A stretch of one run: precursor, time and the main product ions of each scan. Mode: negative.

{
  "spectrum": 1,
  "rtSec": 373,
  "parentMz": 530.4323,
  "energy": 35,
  "mz_array": [84.008, 110.888, 206.980, 255.268, 342.291, 464.694],
  "intensity_array": [100, 30, 30, 28, 31, 31]
}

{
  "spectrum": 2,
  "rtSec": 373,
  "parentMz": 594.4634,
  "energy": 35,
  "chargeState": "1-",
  "mz_array": [96.091, 153.057, 170.044, 177.061, 177.878, 245.814, 542.975],
  "intensity_array": [92, 100, 94, 84, 94, 98, 90]
}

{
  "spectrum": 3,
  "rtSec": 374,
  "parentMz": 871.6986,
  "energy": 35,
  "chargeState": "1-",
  "mz_array": [107.918, 116.844, 136.934, 140.072, 144.903, 171.102, 237.216, 281.247, 293.211, 295.227, 297.241, 311.221, 452.844, 464.875, 466.522, 498.384, 589.443, 678.698, 871.699],
  "intensity_array": [8, 9, 13, 10, 10, 12, 15, 31, 18, 30, 15, 13, 14, 15, 15, 15, 23, 16, 100]
}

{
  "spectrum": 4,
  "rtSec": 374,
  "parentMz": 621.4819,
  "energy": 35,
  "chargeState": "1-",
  "mz_array": [202.208, 246.023, 263.910, 279.232, 281.247, 378.330, 423.836, 454.193, 603.795],
  "intensity_array": [66, 62, 69, 100, 75, 68, 72, 67, 64]
}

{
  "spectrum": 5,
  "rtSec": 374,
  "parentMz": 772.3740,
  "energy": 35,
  "mz_array": [91.998, 100.933, 107.088, 115.920, 122.160, 133.820, 158.975, 233.832, 375.237, 462.284, 565.383, 594.381, 726.478],
  "intensity_array": [7, 46, 9, 34, 8, 11, 56, 12, 18, 86, 15, 100, 71]
}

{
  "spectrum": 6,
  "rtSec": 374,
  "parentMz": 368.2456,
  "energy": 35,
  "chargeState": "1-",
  "mz_array": [68.059, 85.932, 121.128, 140.852, 183.050, 197.998, 199.045, 224.076, 236.230, 296.097, 324.092],
  "intensity_array": [15, 18, 16, 15, 20, 15, 27, 30, 17, 49, 100]
}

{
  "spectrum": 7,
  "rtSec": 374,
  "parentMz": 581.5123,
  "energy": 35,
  "mz_array": [104.086, 112.054, 116.069, 134.929, 136.867, 187.860, 274.695, 283.263, 297.242, 344.694, 439.960, 535.464, 581.513],
  "intensity_array": [16, 17, 16, 15, 17, 15, 17, 97, 100, 17, 18, 16, 97]
}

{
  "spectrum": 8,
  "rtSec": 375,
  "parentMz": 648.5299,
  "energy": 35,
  "mz_array": [109.071, 150.981, 394.138, 440.243, 463.458, 480.295, 486.661, 612.393, 638.060],
  "intensity_array": [77, 78, 77, 75, 78, 100, 67, 90, 90]
}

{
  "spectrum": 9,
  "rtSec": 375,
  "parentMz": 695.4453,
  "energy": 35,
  "mz_array": [82.977, 112.985, 201.999, 218.128, 251.194, 264.093, 277.215, 281.246, 440.489, 573.980, 624.664, 627.458],
  "intensity_array": [34, 100, 31, 35, 36, 33, 77, 47, 34, 44, 35, 74]
}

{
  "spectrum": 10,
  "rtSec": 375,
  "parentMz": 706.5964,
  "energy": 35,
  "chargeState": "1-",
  "mz_array": [104.990, 227.125, 340.087, 355.283, 459.746, 642.585, 660.596],
  "intensity_array": [9, 10, 9, 11, 10, 28, 100]
}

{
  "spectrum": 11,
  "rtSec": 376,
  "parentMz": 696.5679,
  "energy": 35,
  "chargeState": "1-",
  "mz_array": [112.985, 123.964, 125.047, 149.009, 163.198, 193.825, 198.131, 279.232, 373.300, 392.681, 456.557, 541.105, 667.370, 696.567],
  "intensity_array": [68, 66, 79, 67, 77, 70, 66, 78, 65, 69, 84, 84, 83, 100]
}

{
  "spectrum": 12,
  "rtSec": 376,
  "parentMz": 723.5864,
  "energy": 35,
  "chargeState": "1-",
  "mz_array": [93.899, 100.878, 210.161, 357.778, 435.944, 458.923, 638.451],
  "intensity_array": [79, 83, 83, 87, 97, 92, 100]
}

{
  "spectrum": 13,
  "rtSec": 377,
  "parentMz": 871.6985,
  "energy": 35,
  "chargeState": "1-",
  "mz_array": [94.879, 98.078, 106.874, 122.133, 138.931, 140.899, 141.169, 144.152, 145.881, 151.023, 163.970, 170.074, 209.761, 225.978, 281.246, 293.210, 295.227, 311.221, 449.193, 575.464, 676.751, 871.698],
  "intensity_array": [6, 6, 6, 7, 8, 8, 9, 8, 11, 9, 10, 11, 12, 10, 29, 30, 26, 30, 14, 13, 14, 100]
}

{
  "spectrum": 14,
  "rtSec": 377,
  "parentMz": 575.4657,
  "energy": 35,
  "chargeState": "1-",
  "mz_array": [74.878, 152.811, 171.102, 211.133, 225.149, 271.051, 279.231, 281.247, 557.419],
  "intensity_array": [18, 21, 30, 61, 27, 18, 92, 83, 100]
}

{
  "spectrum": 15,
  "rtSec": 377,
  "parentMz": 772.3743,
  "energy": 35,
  "mz_array": [100.933, 115.920, 155.102, 158.975, 210.084, 324.143, 462.284, 478.042, 594.381, 612.384, 717.957, 726.478],
  "intensity_array": [32, 29, 10, 51, 12, 13, 58, 13, 100, 13, 14, 64]
}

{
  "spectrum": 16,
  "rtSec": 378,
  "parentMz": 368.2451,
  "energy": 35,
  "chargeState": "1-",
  "mz_array": [90.980, 100.000, 122.164, 183.050, 199.045, 224.076, 268.065, 296.096, 324.092, 327.340, 342.420],
  "intensity_array": [15, 16, 15, 25, 32, 79, 27, 59, 100, 17, 18]
}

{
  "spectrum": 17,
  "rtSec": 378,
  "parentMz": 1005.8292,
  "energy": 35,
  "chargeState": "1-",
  "mz_array": [123.935, 140.149, 188.235, 208.041, 279.231, 314.137, 448.514, 559.471, 581.250, 629.590],
  "intensity_array": [5, 5, 6, 6, 100, 8, 7, 40, 7, 7]
}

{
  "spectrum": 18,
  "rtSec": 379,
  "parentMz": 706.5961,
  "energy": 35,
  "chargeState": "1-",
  "mz_array": [202.985, 220.121, 444.847, 583.187, 642.587, 660.596],
  "intensity_array": [11, 14, 15, 13, 52, 100]
}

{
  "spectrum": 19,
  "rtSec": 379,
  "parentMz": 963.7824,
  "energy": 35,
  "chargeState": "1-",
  "mz_array": [236.857, 279.231, 280.006, 399.237, 410.767, 428.062, 436.992, 559.471],
  "intensity_array": [13, 100, 13, 14, 13, 14, 14, 46]
}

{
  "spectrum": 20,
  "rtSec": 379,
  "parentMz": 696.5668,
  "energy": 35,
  "mz_array": [94.066, 112.985, 116.914, 131.044, 132.058, 177.139, 207.017, 279.231, 280.235, 317.211, 392.052, 476.053, 596.033, 628.460],
  "intensity_array": [32, 50, 28, 29, 27, 34, 36, 87, 68, 39, 29, 31, 34, 100]
}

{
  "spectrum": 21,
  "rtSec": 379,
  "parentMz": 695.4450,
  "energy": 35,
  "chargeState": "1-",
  "mz_array": [112.985, 117.093, 149.130, 192.989, 254.712, 279.231, 302.259, 627.457, 632.603, 649.594],
  "intensity_array": [51, 8, 11, 9, 9, 75, 10, 100, 9, 13]
}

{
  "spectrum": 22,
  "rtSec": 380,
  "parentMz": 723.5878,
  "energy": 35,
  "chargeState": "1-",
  "mz_array": [132.912, 136.006, 148.872, 192.182, 201.023, 229.238, 245.104, 247.818, 466.104, 519.968, 552.274],
  "intensity_array": [80, 76, 76, 77, 86, 76, 77, 79, 87, 88, 100]
}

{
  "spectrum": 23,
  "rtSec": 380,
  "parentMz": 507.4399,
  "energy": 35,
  "mz_array": [227.201, 264.736, 297.223, 299.092, 322.194, 440.287, 507.439],
  "intensity_array": [100, 46, 37, 42, 42, 38, 64]
}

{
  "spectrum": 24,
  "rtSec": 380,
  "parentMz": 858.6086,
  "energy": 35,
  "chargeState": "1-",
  "mz_array": [104.006, 242.097, 244.733, 279.231, 445.307, 455.172, 559.470, 565.044],
  "intensity_array": [6, 10, 10, 100, 13, 12, 49, 13]
}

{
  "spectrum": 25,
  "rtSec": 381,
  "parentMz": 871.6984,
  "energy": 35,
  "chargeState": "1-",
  "mz_array": [101.924, 102.112, 105.015, 108.005, 112.985, 117.937, 149.909, 156.048, 179.142, 293.211, 297.242, 337.922, 343.046, 385.720, 530.353, 813.646],
  "intensity_array": [7, 6, 6, 6, 9, 8, 9, 9, 9, 11, 13, 10, 10, 13, 11, 100]
}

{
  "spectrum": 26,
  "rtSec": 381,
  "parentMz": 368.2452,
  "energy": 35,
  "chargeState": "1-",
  "mz_array": [183.049, 199.045, 224.076, 232.182, 254.049, 265.292, 268.066, 296.097, 324.092],
  "intensity_array": [24, 21, 39, 15, 16, 14, 18, 58, 100]
}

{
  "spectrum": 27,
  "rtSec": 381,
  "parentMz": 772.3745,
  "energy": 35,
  "mz_array": [100.933, 100.936, 104.871, 115.920, 122.964, 147.950, 158.975, 180.013, 184.024, 196.925, 286.339, 321.128, 462.285, 548.691, 594.381, 726.477],
  "intensity_array": [38, 5, 5, 26, 7, 7, 24, 7, 8, 8, 8, 10, 70, 9, 100, 53]
}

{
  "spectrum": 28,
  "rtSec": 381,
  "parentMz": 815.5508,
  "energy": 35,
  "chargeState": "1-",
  "mz_array": [115.014, 246.092, 321.696, 442.691, 480.242, 563.992, 584.257, 652.013, 687.543],
  "intensity_array": [38, 60, 62, 53, 67, 61, 61, 57, 100]
}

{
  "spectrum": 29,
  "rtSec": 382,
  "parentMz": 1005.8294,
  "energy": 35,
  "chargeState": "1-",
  "mz_array": [107.983, 115.926, 122.160, 129.095, 133.171, 136.860, 143.886, 152.873, 159.127, 183.194, 268.286, 277.870, 279.231, 315.100, 337.872, 481.370, 499.602, 559.470, 761.296, 765.722, 913.211],
  "intensity_array": [7, 7, 7, 7, 9, 7, 9, 10, 8, 9, 11, 12, 100, 12, 13, 11, 13, 62, 12, 11, 12]
}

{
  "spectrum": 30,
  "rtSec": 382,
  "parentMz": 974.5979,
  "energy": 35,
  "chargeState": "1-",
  "mz_array": [104.848, 112.985, 116.992, 144.875, 157.066, 175.825, 185.182, 275.762, 343.692, 375.173, 384.244, 390.319, 796.567, 813.596, 860.607],
  "intensity_array": [15, 34, 16, 18, 18, 23, 19, 20, 21, 24, 22, 21, 29, 34, 100]
}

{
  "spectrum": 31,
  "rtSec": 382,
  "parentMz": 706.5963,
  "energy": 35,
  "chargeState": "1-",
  "mz_array": [213.147, 387.379, 642.583, 660.596],
  "intensity_array": [23, 25, 43, 100]
}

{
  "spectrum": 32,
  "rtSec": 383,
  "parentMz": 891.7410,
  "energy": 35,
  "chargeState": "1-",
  "mz_array": [95.075, 104.953, 133.167, 148.935, 160.188, 198.896, 216.028, 237.046, 240.798, 277.216, 279.231, 281.247, 297.242, 359.722, 559.470, 579.830, 609.472, 891.738],
  "intensity_array": [3, 4, 4, 5, 6, 6, 8, 6, 7, 7, 100, 17, 15, 6, 60, 7, 9, 31]
}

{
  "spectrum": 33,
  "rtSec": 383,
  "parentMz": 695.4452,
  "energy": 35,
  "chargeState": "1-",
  "mz_array": [112.985, 238.101, 279.231, 442.919, 627.458],
  "intensity_array": [68, 30, 100, 29, 74]
}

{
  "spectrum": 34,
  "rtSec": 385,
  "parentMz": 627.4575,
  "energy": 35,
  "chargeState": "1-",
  "mz_array": [84.953, 86.927, 98.955, 119.978, 242.779, 279.232, 332.128, 443.766, 532.578, 559.467, 627.459],
  "intensity_array": [14, 12, 13, 12, 13, 100, 13, 12, 12, 19, 86]
}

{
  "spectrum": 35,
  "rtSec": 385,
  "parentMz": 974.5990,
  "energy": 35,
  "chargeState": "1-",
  "mz_array": [101.096, 103.877, 112.985, 159.992, 214.165, 308.829, 350.864, 360.416, 383.701, 396.973, 629.045, 860.606, 882.588, 928.839, 955.794],
  "intensity_array": [5, 6, 55, 8, 10, 9, 10, 11, 11, 10, 11, 100, 20, 11, 12]
}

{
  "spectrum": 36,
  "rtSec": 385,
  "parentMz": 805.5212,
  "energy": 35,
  "mz_array": [95.096, 102.956, 135.925, 162.083, 216.913, 415.778, 452.175, 486.852, 546.195, 627.518, 687.541, 759.615],
  "intensity_array": [2, 14, 4, 4, 4, 4, 6, 5, 5, 100, 11, 57]
}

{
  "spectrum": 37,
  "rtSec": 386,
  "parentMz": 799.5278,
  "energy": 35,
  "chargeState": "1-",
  "mz_array": [96.959, 98.078, 101.920, 111.052, 112.984, 113.039, 146.024, 191.991, 203.239, 212.215, 358.806, 360.776, 447.055, 591.672, 621.202, 656.440, 799.532],
  "intensity_array": [100, 8, 9, 9, 11, 10, 12, 14, 12, 15, 14, 15, 18, 15, 16, 15, 39]
}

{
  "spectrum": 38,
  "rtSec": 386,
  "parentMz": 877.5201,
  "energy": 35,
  "mz_array": [146.960, 153.820, 174.955, 196.995, 232.939, 699.559, 741.604, 748.710, 831.653, 844.813],
  "intensity_array": [44, 7, 100, 7, 8, 27, 24, 9, 11, 9]
}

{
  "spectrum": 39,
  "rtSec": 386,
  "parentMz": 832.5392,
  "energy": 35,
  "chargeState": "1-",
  "mz_array": [91.940, 93.995, 96.863, 97.994, 99.114, 121.994, 125.123, 129.975, 160.120, 224.022, 253.216, 281.247, 281.942, 310.229, 413.402, 428.423, 533.455, 568.691, 786.444],
  "intensity_array": [18, 20, 20, 22, 20, 35, 29, 75, 32, 34, 65, 73, 34, 38, 45, 35, 100, 44, 69]
}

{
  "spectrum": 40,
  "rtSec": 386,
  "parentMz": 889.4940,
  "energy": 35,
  "mz_array": [104.024, 110.975, 138.955, 146.811, 233.977, 281.247, 295.226, 495.493, 687.542, 718.940, 734.871, 762.435, 821.505],
  "intensity_array": [16, 33, 21, 23, 25, 31, 51, 29, 86, 31, 29, 41, 100]
}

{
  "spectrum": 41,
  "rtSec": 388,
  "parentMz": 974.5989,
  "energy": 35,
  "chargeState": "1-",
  "mz_array": [105.141, 112.985, 135.129, 217.787, 282.898, 304.898, 308.757, 356.878, 436.341, 456.762, 457.302, 532.844, 569.023, 595.742, 636.112, 647.854, 860.606, 882.598],
  "intensity_array": [17, 24, 22, 25, 27, 29, 24, 24, 27, 31, 26, 32, 27, 30, 29, 30, 100, 37]
}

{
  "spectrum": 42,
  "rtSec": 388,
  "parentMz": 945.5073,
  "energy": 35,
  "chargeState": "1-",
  "mz_array": [96.956, 97.999, 108.972, 134.059, 143.883, 146.960, 147.090, 147.872, 158.884, 174.955, 187.072, 194.896, 196.989, 242.942, 292.902, 465.188],
  "intensity_array": [3, 3, 3, 4, 4, 35, 4, 5, 5, 100, 7, 6, 5, 19, 6, 6]
}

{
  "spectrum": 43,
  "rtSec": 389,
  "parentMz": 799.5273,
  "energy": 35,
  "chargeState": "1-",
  "mz_array": [96.959, 96.969, 102.932, 120.130, 122.131, 123.837, 130.839, 143.947, 151.197, 152.060, 162.955, 174.080, 179.007, 214.814, 223.165, 270.003, 399.193, 550.574, 687.541, 799.531],
  "intensity_array": [100, 21, 3, 4, 6, 4, 4, 5, 6, 4, 4, 5, 5, 6, 5, 6, 7, 6, 14, 51]
}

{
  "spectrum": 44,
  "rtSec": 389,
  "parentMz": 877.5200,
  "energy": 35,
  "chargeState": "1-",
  "mz_array": [99.072, 106.859, 108.011, 118.966, 123.969, 146.960, 155.123, 159.122, 166.051, 174.955, 280.991, 402.483, 481.309, 540.309, 666.423, 699.558, 741.607, 831.654],
  "intensity_array": [2, 2, 2, 6, 3, 53, 3, 3, 3, 100, 4, 4, 3, 4, 4, 13, 12, 13]
}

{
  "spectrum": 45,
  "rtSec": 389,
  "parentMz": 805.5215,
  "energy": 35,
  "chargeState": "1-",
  "mz_array": [100.992, 101.933, 102.956, 102.959, 138.085, 152.943, 322.769, 339.966, 446.137, 627.518, 637.318, 643.648, 687.542, 759.614, 773.082, 788.694],
  "intensity_array": [3, 3, 31, 6, 4, 4, 5, 5, 6, 100, 6, 5, 34, 41, 6, 5]
}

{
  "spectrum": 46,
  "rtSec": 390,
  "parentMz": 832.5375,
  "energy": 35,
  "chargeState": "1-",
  "mz_array": [100.076, 129.975, 167.874, 168.862, 185.909, 249.137, 249.234, 281.247, 602.265, 688.545, 741.152, 786.446],
  "intensity_array": [19, 59, 37, 30, 31, 34, 37, 35, 41, 100, 40, 87]
}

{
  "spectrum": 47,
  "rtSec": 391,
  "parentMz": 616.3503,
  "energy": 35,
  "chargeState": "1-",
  "mz_array": [92.055, 99.131, 146.032, 152.807, 152.854, 376.240, 425.686, 429.502, 463.288, 480.296, 481.298, 555.315, 571.347, 571.513],
  "intensity_array": [5, 5, 5, 5, 5, 16, 6, 6, 13, 25, 100, 8, 53, 7]
}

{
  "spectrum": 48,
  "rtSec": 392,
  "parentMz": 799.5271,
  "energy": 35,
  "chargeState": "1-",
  "mz_array": [93.874, 94.877, 94.901, 96.959, 96.969, 106.125, 114.086, 114.873, 144.870, 208.829, 241.762, 259.951, 338.059, 450.069, 687.542, 753.504, 799.529],
  "intensity_array": [6, 5, 5, 100, 17, 7, 6, 7, 7, 8, 9, 8, 8, 12, 20, 12, 61]
}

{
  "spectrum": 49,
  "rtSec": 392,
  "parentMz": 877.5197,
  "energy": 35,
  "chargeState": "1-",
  "mz_array": [94.882, 106.906, 116.866, 118.966, 146.960, 174.955, 204.157, 211.109, 253.996, 365.801, 433.456, 440.937, 512.272, 699.558, 741.607, 831.656],
  "intensity_array": [3, 4, 4, 5, 45, 100, 5, 5, 5, 6, 7, 5, 6, 13, 17, 15]
}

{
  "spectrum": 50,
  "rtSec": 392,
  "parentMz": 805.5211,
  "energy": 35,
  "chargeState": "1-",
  "mz_array": [102.956, 113.111, 119.051, 133.070, 168.043, 173.149, 206.767, 217.983, 218.928, 222.942, 288.877, 290.985, 294.741, 627.519, 687.542, 759.615],
  "intensity_array": [21, 3, 3, 4, 6, 4, 4, 5, 5, 5, 4, 5, 4, 100, 23, 59]
}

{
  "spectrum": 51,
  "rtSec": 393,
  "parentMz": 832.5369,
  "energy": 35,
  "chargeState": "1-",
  "mz_array": [99.887, 122.866, 129.975, 135.923, 168.942, 233.284, 328.896, 340.711, 474.906, 530.945, 533.106, 578.686, 671.299, 786.447],
  "intensity_array": [18, 24, 58, 32, 34, 38, 32, 35, 39, 34, 38, 36, 35, 100]
}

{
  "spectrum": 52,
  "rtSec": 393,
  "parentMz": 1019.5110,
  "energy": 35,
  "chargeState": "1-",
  "mz_array": [111.011, 112.985, 127.022, 131.132, 151.886, 173.868, 180.972, 238.841, 248.959, 268.782, 318.817, 319.360, 441.687, 527.325, 639.126, 805.307],
  "intensity_array": [17, 100, 16, 18, 24, 24, 22, 24, 84, 24, 26, 23, 28, 33, 30, 25]
}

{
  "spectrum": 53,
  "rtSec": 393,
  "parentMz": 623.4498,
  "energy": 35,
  "mz_array": [169.912, 173.804, 297.009, 506.236],
  "intensity_array": [91, 89, 93, 100]
}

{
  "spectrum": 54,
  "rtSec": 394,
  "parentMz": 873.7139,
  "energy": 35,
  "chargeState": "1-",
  "mz_array": [102.956, 110.943, 112.985, 125.046, 129.096, 186.823, 279.232, 281.247, 293.210, 297.242, 311.222, 327.821, 531.601, 589.051, 591.461, 604.153, 622.283, 651.120, 675.513, 687.543, 813.646, 873.714],
  "intensity_array": [18, 6, 11, 7, 6, 8, 12, 33, 14, 41, 19, 10, 9, 11, 17, 9, 9, 10, 9, 21, 16, 100]
}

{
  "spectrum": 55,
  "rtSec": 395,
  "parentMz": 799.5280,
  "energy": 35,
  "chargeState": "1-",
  "mz_array": [96.959, 112.985, 128.029, 196.972, 205.039, 272.309, 316.028, 361.959, 447.433],
  "intensity_array": [100, 31, 22, 30, 38, 40, 37, 38, 44]
}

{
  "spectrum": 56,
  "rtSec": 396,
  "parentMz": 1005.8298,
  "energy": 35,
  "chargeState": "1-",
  "mz_array": [123.982, 198.140, 261.736, 270.153, 279.231, 281.247, 295.262, 297.241, 306.221, 314.176, 341.407, 377.003, 515.215, 559.471, 603.271, 685.141, 811.124, 942.802],
  "intensity_array": [6, 9, 8, 8, 100, 20, 8, 13, 10, 9, 10, 9, 10, 58, 10, 10, 11, 10]
}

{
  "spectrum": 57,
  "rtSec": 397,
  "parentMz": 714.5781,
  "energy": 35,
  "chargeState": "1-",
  "mz_array": [106.057, 113.979, 172.174, 215.146, 244.980, 323.858, 371.398, 660.596, 714.574],
  "intensity_array": [54, 60, 49, 52, 49, 55, 70, 72, 100]
}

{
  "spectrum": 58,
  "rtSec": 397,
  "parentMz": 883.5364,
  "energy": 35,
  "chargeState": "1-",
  "mz_array": [94.105, 104.861, 112.017, 112.985, 114.051, 136.998, 143.943, 211.021, 324.272],
  "intensity_array": [23, 37, 33, 100, 25, 36, 37, 38, 48]
}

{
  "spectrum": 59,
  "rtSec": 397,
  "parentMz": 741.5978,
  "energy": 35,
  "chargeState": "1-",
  "mz_array": [110.097, 144.044, 148.889, 207.957, 236.954, 280.734, 298.067, 336.688, 370.258, 505.735, 673.450],
  "intensity_array": [53, 51, 56, 70, 77, 77, 71, 77, 81, 80, 100]
}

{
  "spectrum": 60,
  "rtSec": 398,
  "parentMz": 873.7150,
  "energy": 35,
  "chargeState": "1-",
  "mz_array": [112.985, 152.084, 279.231, 281.247, 293.211, 297.242, 299.256, 308.337, 311.221, 313.919, 325.057, 343.099, 347.346, 396.372, 468.465, 519.707, 575.466, 591.458, 593.474, 598.644, 813.645, 873.715],
  "intensity_array": [8, 6, 19, 38, 19, 46, 11, 7, 27, 8, 7, 8, 8, 9, 8, 9, 18, 22, 13, 9, 28, 100]
}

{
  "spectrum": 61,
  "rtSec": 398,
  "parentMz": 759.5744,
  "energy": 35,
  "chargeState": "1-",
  "mz_array": [92.096, 92.988, 95.887, 100.910, 110.046, 112.985, 144.093, 211.134, 211.182, 250.040, 341.123, 445.455, 603.016, 714.549],
  "intensity_array": [17, 18, 20, 20, 23, 26, 30, 39, 36, 40, 41, 47, 39, 100]
}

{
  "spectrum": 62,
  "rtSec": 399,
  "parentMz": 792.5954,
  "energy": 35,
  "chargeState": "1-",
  "mz_array": [98.118, 112.985, 125.903, 152.095, 162.167, 168.080, 192.839, 194.231, 275.882],
  "intensity_array": [44, 100, 54, 61, 80, 63, 77, 70, 80]
}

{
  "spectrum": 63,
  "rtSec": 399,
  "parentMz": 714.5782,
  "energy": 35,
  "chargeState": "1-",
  "mz_array": [99.007, 145.003, 150.080, 226.043, 451.256, 489.333, 660.594, 714.585],
  "intensity_array": [37, 36, 39, 38, 37, 36, 81, 100]
}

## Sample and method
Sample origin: Homo sapiens
Mass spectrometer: Obitrap ID-X Tribrid
Sample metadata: method: HILIC, negative ESI, metabolomics; material: tibial bone; clinical group: deceased body donor; time: 872 days post-mortem; decomposition stage: Skeletonised
Project: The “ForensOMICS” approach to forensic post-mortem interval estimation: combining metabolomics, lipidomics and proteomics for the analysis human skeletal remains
